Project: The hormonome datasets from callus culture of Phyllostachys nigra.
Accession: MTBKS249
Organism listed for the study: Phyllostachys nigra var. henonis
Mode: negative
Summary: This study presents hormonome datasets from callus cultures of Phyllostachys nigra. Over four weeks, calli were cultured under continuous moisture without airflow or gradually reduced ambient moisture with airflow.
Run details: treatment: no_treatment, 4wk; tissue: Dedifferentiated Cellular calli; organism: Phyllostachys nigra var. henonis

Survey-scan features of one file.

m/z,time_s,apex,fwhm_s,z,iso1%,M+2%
333.135,1094,7.5e3,15,-,-,-
333.182,1095,2.8e3,9,-,-,-
331.177,1096,5.7e4,10,-,-,-
333.219,1096,1.8e3,4,-,-,-
331.120,1099,3.4e3,11,-,-,-
331.192,1099,1.3e3,2,-,-,-
333.156,1099,5.8e3,23,-,-,-
333.023,1099,1.5e3,3,-,-,-
333.111,1099,1.4e3,4,-,-,-
333.050,1100,1.3e3,5,-,-,-
331.155,1102,1.5e4,12,-,-,-
333.182,1103,1.6e3,3,-,-,-
331.167,1105,4.0e3,9,-,-,-
331.203,1106,3.4e3,8,-,-,-
331.192,1106,1.9e3,6,-,-,-
333.229,1107,5.2e3,16,-,-,-
333.023,1108,1.3e3,2,-,-,-
331.131,1110,2.2e3,7,-,-,-
328.159,1112,3.7e3,4,-,-,-
322.130,1112,3.7e3,8,-,-,-
322.070,1113,1.5e3,3,-,-,-
328.149,1113,3.0e3,3,-,-,-
328.121,1113,2.1e3,3,-,-,-
328.248,1114,1.6e3,3,-,-,-
328.140,1115,2.1e3,5,-,-,-
328.177,1118,1.1e4,10,-,-,-
328.120,1119,2.3e3,5,-,-,-
322.186,1120,1.6e3,4,-,-,-
328.157,1122,1.7e3,4,-,-,-
328.222,1125,7.5e5,16,-,-,-
328.119,1128,1.5e3,5,-,-,-
328.139,1128,5.8e3,8,-,-,-
328.150,1134,2.3e3,3,-,-,-
328.120,1137,1.7e3,3,-,-,-
328.185,1138,8.8e3,63,-,-,-
328.157,1139,4.2e3,10,-,-,-
328.195,1140,1.3e3,2,-,-,-
322.203,1141,3.9e4,7,-,-,-
328.201,1142,2.0e3,2,-,-,-
328.149,1145,4.5e3,6,-,-,-
322.094,1146,2.2e3,10,-,-,-
328.249,1147,4.0e3,9,-,-,-
322.130,1148,3.4e3,24,-,-,-
328.120,1149,3.4e3,8,-,-,-
328.201,1156,4.5e3,12,-,-,-
322.094,1157,1.8e3,3,-,-,-
328.248,1158,2.5e3,3,-,-,-
322.175,1158,1.6e4,19,-,-,-
328.140,1159,4.8e3,6,-,-,-
328.232,1163,8.5e3,3,-,-,-
322.094,1163,1.4e3,5,-,-,-
328.177,1165,6.2e3,8,-,-,-
328.122,1167,3.4e3,5,-,-,-
322.130,1168,5.2e3,8,-,-,-
322.167,1171,5.1e4,8,-,-,-
328.223,1173,4.7e6,8,-,-,-
322.203,1174,1.0e5,9,-,-,-
328.140,1178,3.4e3,9,-,-,-
322.130,1179,2.2e3,4,-,-,-
328.121,1181,2.9e3,4,-,-,-
322.160,1182,4.5e3,4,-,-,-
328.177,1188,4.5e3,14,-,-,-
328.249,1188,3.1e3,9,-,-,-
322.175,1189,1.3e4,14,-,-,-
322.166,1190,1.0e4,11,-,-,-
322.186,1191,1.4e3,2,-,-,-
322.115,1192,1.5e3,3,-,-,-
322.130,1192,1.6e3,4,-,-,-
328.149,1193,1.4e3,4,-,-,-
328.120,1195,3.2e3,10,-,-,-
322.212,1197,2.9e3,7,-,-,-
322.115,1197,1.1e3,2,-,-,-
322.151,1200,1.1e3,2,-,-,-
322.136,1202,1.4e4,9,-,-,-
328.149,1206,2.5e3,7,-,-,-
328.121,1211,1.5e3,3,-,-,-
322.187,1212,2.4e3,7,-,-,-
322.130,1212,1.6e3,4,-,-,-
322.212,1222,1.6e3,4,-,-,-
328.122,1226,2.2e3,3,-,-,-
